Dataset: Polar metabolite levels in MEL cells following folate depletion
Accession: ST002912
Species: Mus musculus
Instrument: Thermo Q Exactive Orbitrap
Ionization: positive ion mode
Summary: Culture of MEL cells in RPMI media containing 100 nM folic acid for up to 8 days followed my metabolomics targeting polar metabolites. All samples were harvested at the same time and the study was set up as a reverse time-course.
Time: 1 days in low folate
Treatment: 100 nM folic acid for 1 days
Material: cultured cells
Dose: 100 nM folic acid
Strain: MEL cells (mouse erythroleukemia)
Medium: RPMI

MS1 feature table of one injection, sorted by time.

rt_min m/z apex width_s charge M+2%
5.41 142.086 6.4e4 31 - -
5.41 314.268 6.1e4 6 - -
5.41 102.091 5.6e4 6 - -
5.44 73.076 2.8e5 6 - -
5.44 112.087 2.3e5 6 - -
5.44 137.082 2.2e5 6 - -
5.44 163.098 1.1e5 6 - -
5.44 230.175 6.1e4 14 - -
5.44 326.196 5.6e4 6 - -
5.46 132.096 1.4e5 4 - -
5.46 216.058 9.3e4 23 - -
5.46 308.043 9.2e4 160 - -
5.46 273.157 9.1e4 12 - -
5.46 748.611 6.5e4 16 - -
5.48 132.107 2.0e5 16 - -
5.48 469.436 1.8e5 16 1 -
5.48 139.113 1.1e5 13 - -
5.48 129.066 1.1e5 17 - -
5.48 275.258 6.3e4 6 - -
5.51 282.221 5.7e4 7 - -
5.53 370.233 2.5e5 17 1 -
5.53 250.051 1.4e5 11 - -
5.53 290.134 1.1e5 19 - -
5.53 228.123 9.9e4 99 - -
5.53 192.065 7.6e4 7 - -
5.53 131.118 7.3e4 33 - -
5.53 377.251 7.1e4 10 - -
5.53 302.134 7.0e4 16 - -
5.53 246.133 6.8e4 24 - -
5.53 808.582 6.7e4 13 - -
5.53 259.118 6.3e4 9 - -
5.53 291.640 6.2e4 4 - -
5.53 461.273 6.0e4 4 - -
5.53 517.420 5.9e4 16 - -
5.53 772.583 5.9e4 20 - -
5.53 141.066 5.6e4 7 - -
5.56 213.098 6.2e5 98 - -
5.56 190.107 4.9e5 139 - -
5.56 194.084 3.6e5 56 - -
5.56 209.092 3.4e5 19 - -
5.56 176.066 2.5e5 20 - -
5.56 221.092 2.4e5 20 - -
5.56 200.164 2.2e5 324 - -
5.56 346.160 1.7e5 23 - -
5.56 138.122 1.6e5 16 - -
5.56 186.196 7.9e4 36 - -
5.56 332.145 7.8e4 23 - -
5.56 730.537 7.8e4 36 - -
5.56 196.072 7.7e4 20 - -
5.56 183.083 7.2e4 17 - -
5.56 203.183 6.6e4 13 - -
5.56 142.086 6.4e4 7 - -
5.56 770.603 6.3e4 13 - -
5.58 172.115 5.5e5 342 - -
5.58 243.170 2.2e5 20 - -
5.58 647.458 1.7e5 230 - -
5.58 141.123 1.2e5 16 - -
5.58 148.025 1.1e5 16 - -
5.58 111.055 9.7e4 16 - -
5.58 746.567 9.7e4 46 - -
5.58 745.592 8.7e4 10 - -
5.58 813.682 8.3e4 17 - -
5.58 211.169 7.3e4 43 - -
5.58 748.611 7.0e4 7 - -
5.58 187.108 5.8e4 11 - -
5.58 280.162 5.8e4 17 - -
5.60 112.087 2.2e5 6 - -
5.60 73.076 2.1e5 6 - -
5.60 252.102 2.0e5 17 - -
5.60 416.050 1.0e5 8 - -
5.60 98.071 9.9e4 10 - -
5.60 156.077 9.5e4 34 - -
5.60 133.099 9.1e4 20 - -
5.60 100.112 8.2e4 20 - -
5.60 184.133 7.8e4 6 - -
5.60 170.093 7.7e4 6 - -
5.60 704.521 7.3e4 9 - -
5.60 171.185 7.3e4 10 - -
5.60 127.087 7.0e4 10 - -
5.60 195.088 6.9e4 7 - -
5.60 202.108 6.8e4 6 - -
5.60 360.362 6.4e4 14 - -
5.60 308.185 5.9e4 25 - -
5.60 201.087 5.6e4 16 - -
5.63 212.164 1.2e5 241 - -
5.63 269.211 9.7e4 32 - -
5.63 170.117 7.5e4 16 - -
5.63 227.102 6.6e4 7 - -
5.63 175.119 6.4e4 6 - -
5.63 411.045 5.7e4 6 - -
5.63 228.142 5.7e4 7 - -
5.65 140.126 2.6e5 193 - -
5.65 132.097 1.6e5 7 - -
5.65 281.085 1.3e5 16 - -
5.65 84.055 1.3e5 7 - -
5.65 261.121 9.0e4 9 - -
5.65 156.138 7.8e4 16 - -
5.65 212.091 7.5e4 6 - -
5.65 224.128 5.8e4 6 - -
5.65 390.203 5.6e4 4 - -
5.68 193.064 7.5e4 40 - -
5.68 200.128 7.2e4 14 - -
5.68 169.133 6.1e4 10 - -
5.68 254.211 6.0e4 6 - -
5.70 384.403 1.8e5 20 - -
5.70 76.076 7.0e4 11 - -
5.70 155.081 5.6e4 6 - -
5.72 128.045 1.0e5 19 - -
5.72 240.142 9.9e4 74 - -
5.72 140.082 8.7e4 16 - -
5.72 125.107 8.6e4 86 - -
5.72 156.102 6.5e4 7 - -
5.72 243.206 5.9e4 9 - -
5.72 178.072 5.7e4 7 - -
5.75 141.139 3.3e5 335 - -
5.75 344.163 2.8e5 23 1 -
5.75 84.055 1.8e5 11 - -
5.75 288.119 1.3e5 16 - -
5.75 198.112 1.1e5 142 - -
5.75 126.066 8.3e4 32 - -
5.75 320.071 8.1e4 13 - -
5.75 242.094 8.0e4 7 - -
5.75 160.152 6.4e4 14 - -
5.75 275.233 6.0e4 7 - -
5.75 483.408 5.7e4 4 - -
5.77 211.200 1.3e5 78 - -
5.77 162.067 1.0e5 17 - -
5.77 245.222 9.7e4 20 - -
5.77 184.133 7.8e4 17 - -
5.77 238.180 6.9e4 24 - -
5.77 360.238 6.4e4 4 - -
5.77 421.335 6.4e4 16 - -
5.77 160.181 5.6e4 10 - -
5.80 648.461 8.8e4 32 - -
5.80 217.095 8.4e4 13 - -
5.80 157.170 8.1e4 23 - -
5.80 123.040 7.3e4 10 - -
5.80 70.065 7.0e4 10 - -
5.80 117.139 6.2e4 26 - -
5.80 153.051 6.1e4 14 - -
5.80 159.168 5.6e4 6 - -
5.82 183.168 1.4e5 225 - -
5.82 88.050 9.3e4 13 - -
5.82 139.018 9.0e4 11 - -
5.82 328.248 6.2e4 4 - -
5.82 252.053 5.8e4 11 - -
5.84 162.083 3.5e5 11 - -
5.84 279.093 6.5e4 4 - -
5.85 360.977 9.2e4 47 - -
5.87 813.682 7.5e4 9 - -
5.87 301.114 6.8e4 19 - -
5.87 378.357 6.7e4 4 - -
5.87 207.061 5.8e4 7 - -
5.91 126.054 4.5e5 17 - -
5.91 167.154 3.7e5 326 - -
5.91 206.040 2.4e5 24 - -
5.91 130.086 1.9e5 21 - -
5.91 128.058 1.7e5 17 - -
5.91 131.162 1.4e5 34 - -
5.91 143.056 1.3e5 17 - -
5.91 273.998 7.5e4 3 - -
5.91 203.183 6.9e4 10 - -
5.91 222.014 6.8e4 10 - -
5.91 388.254 6.4e4 9 - -
5.91 159.169 6.2e4 7 - -
5.91 125.082 5.7e4 9 - -
5.94 223.093 3.6e5 11 - -
5.94 163.073 2.4e5 27 - -
5.94 115.061 1.5e5 17 - -
5.94 300.120 9.5e4 19 - -
5.94 114.055 9.1e4 82 - -
5.94 139.113 7.8e4 7 - -
5.94 782.566 7.4e4 10 - -
5.94 785.586 7.2e4 9 - -
5.94 154.134 5.7e4 9 - -
5.96 84.044 6.1e5 27 - -
5.96 113.054 1.6e5 14 - -
5.96 273.119 1.5e5 13 - -
5.96 91.743 1.1e5 24 - -
5.96 162.007 8.3e4 6 - -
5.96 247.166 7.9e4 96 - -
5.96 234.982 7.5e4 20 - -
5.96 202.034 5.8e4 7 - -
5.99 162.069 4.8e5 10 - -
5.99 87.100 4.5e5 19 - -
5.99 144.065 3.5e5 21 - -
5.99 132.096 1.9e5 7 - -
5.99 168.090 1.7e5 26 - -
5.99 134.106 1.6e5 17 - -
5.99 162.021 1.4e5 20 - -
5.99 734.563 8.3e4 7 - -
5.99 314.146 7.7e4 27 - -
5.99 187.108 7.3e4 19 - -
5.99 307.043 6.9e4 17 - -
5.99 517.420 6.7e4 11 - -
5.99 383.217 6.4e4 4 - -
5.99 216.058 6.3e4 7 - -
5.99 189.051 6.0e4 7 - -
5.99 172.153 5.7e4 13 - -
5.99 342.190 5.6e4 7 - -
